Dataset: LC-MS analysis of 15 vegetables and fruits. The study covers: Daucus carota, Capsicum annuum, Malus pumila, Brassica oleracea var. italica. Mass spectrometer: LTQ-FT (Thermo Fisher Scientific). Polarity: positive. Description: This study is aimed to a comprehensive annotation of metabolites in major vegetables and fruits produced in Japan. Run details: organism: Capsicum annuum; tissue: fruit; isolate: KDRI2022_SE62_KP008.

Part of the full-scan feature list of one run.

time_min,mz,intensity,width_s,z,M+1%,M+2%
66.07,693.311,1.9e5,23,1,37,16
66.07,591.176,1.9e5,19,1,22,-
66.07,497.114,1.8e5,19,1,22,-
66.07,746.359,1.8e5,27,1,42,-
66.07,249.060,1.7e5,19,-,-,-
66.07,1033.572,1.4e5,19,-,-,-
66.07,659.167,1.2e5,19,-,-,-
66.07,479.103,1.1e5,19,-,-,-
66.07,533.275,1.1e5,19,1,30,-
66.07,750.823,9.9e4,27,2,52,-
66.07,695.188,8.8e4,19,1,33,-
66.07,821.220,7.8e4,15,-,-,-
66.07,776.402,7.3e4,23,1,43,-
66.07,452.139,7.3e4,19,-,-,-
66.07,393.102,6.2e4,23,-,-,-
66.07,758.309,6.0e4,23,2,67,-
66.07,874.269,5.9e4,19,-,-,-
66.07,1115.496,5.4e4,19,2,119,-
66.07,762.389,4.3e4,19,-,-,-
66.07,231.050,4.2e4,19,-,-,-
66.07,446.150,3.9e4,23,-,-,-
66.07,1050.594,3.8e4,15,-,-,-
66.07,461.093,3.2e4,15,-,-,-
66.07,465.285,3.1e4,19,-,-,-
66.07,755.309,3.1e4,36,1,67,-
66.07,747.081,2.9e4,19,-,-,-
66.07,1481.707,2.9e4,23,-,-,-
66.07,445.259,2.7e4,33,-,-,-
66.07,375.092,2.4e4,19,-,-,-
66.07,876.424,2.1e4,19,-,-,-
66.07,610.564,1.9e4,38,-,-,-
66.13,753.329,2.2e5,31,1,36,-
66.13,569.296,1.9e5,19,1,32,-
66.13,1478.722,1.7e5,23,1,76,35
66.13,677.176,1.4e5,19,-,-,-
66.13,538.140,5.1e4,19,-,-,-
66.13,641.158,4.4e4,15,-,-,-
66.13,750.202,4.2e4,36,-,-,-
66.13,515.263,4.2e4,19,-,-,-
66.13,612.645,3.5e4,27,-,-,-
66.13,674.481,2.9e4,27,-,-,-
66.13,775.316,2.9e4,27,-,-,-
66.13,515.124,2.8e4,15,-,-,-
66.13,962.237,2.3e4,36,-,-,-
66.13,740.457,2.3e4,28,-,-,-
66.13,615.791,2.2e4,33,-,-,-
66.13,508.098,2.1e4,23,-,-,-
66.19,769.302,1.7e5,31,1,38,16
66.19,785.267,1.5e5,31,1,44,24
66.19,343.295,1.0e5,19,1,20,-
66.19,784.262,5.6e4,33,-,-,-
66.19,385.151,4.3e4,27,2,31,-
66.19,524.070,2.6e4,36,-,-,-
66.39,734.397,3.9e4,14,1,38,-
66.39,271.242,1.9e4,22,-,-,-
66.47,576.337,6.2e4,18,1,49,-
66.47,593.331,5.8e4,22,1,37,-
66.47,921.467,4.9e4,18,1,49,-
66.47,938.495,4.2e4,18,1,51,-
66.47,759.414,2.8e4,18,1,46,-
66.78,313.237,1.1e5,22,1,24,-
66.78,353.229,9.9e4,22,1,18,-
66.78,295.227,6.3e4,22,1,21,-
66.78,348.274,5.7e4,22,1,19,-
66.78,661.489,5.3e4,15,1,43,-
66.78,715.405,5.2e4,15,1,42,38
66.78,683.470,5.0e4,15,1,42,-
66.78,699.432,2.8e4,18,-,-,-
66.78,369.203,2.6e4,22,-,-,-
66.84,869.328,4.5e4,18,-,-,-
66.84,1336.658,2.4e4,21,-,-,-
66.84,851.314,2.4e4,18,-,-,-
67.04,677.317,2.6e5,19,1,39,9
67.04,713.337,2.5e5,19,1,42,-
67.04,875.391,2.2e5,19,1,45,16
67.04,897.372,9.3e4,22,1,47,18
67.04,659.306,9.3e4,19,1,40,-
67.04,929.308,7.1e4,19,1,43,20
67.04,913.343,6.1e4,22,1,45,-
67.04,603.441,3.8e4,19,1,52,-
67.04,1019.299,3.1e4,19,-,-,-
67.04,928.306,2.3e4,16,-,-,-
67.04,839.374,2.2e4,22,-,-,-
67.04,641.294,2.1e4,19,-,-,-
67.10,1192.685,1.4e5,12,-,-,-
67.10,677.021,3.6e4,24,-,-,-
67.10,676.553,3.2e4,17,-,-,-
67.10,692.549,2.1e4,18,1,65,-
67.10,1041.612,1.9e4,15,-,-,-
67.15,300.289,2.0e4,11,-,-,-
67.15,1043.626,1.7e4,27,-,-,-
67.42,564.337,3.5e4,18,1,30,-
67.46,1189.691,1.8e4,25,-,-,-
67.72,683.266,9.8e4,23,1,31,15
67.72,857.240,5.7e4,19,1,31,-
67.72,1306.644,4.5e4,15,-,-,-
67.72,411.112,2.1e4,23,-,-,-
67.72,524.071,1.9e4,23,-,-,-
67.78,667.293,8.4e4,23,1,37,-
67.78,699.230,3.5e4,23,1,30,-
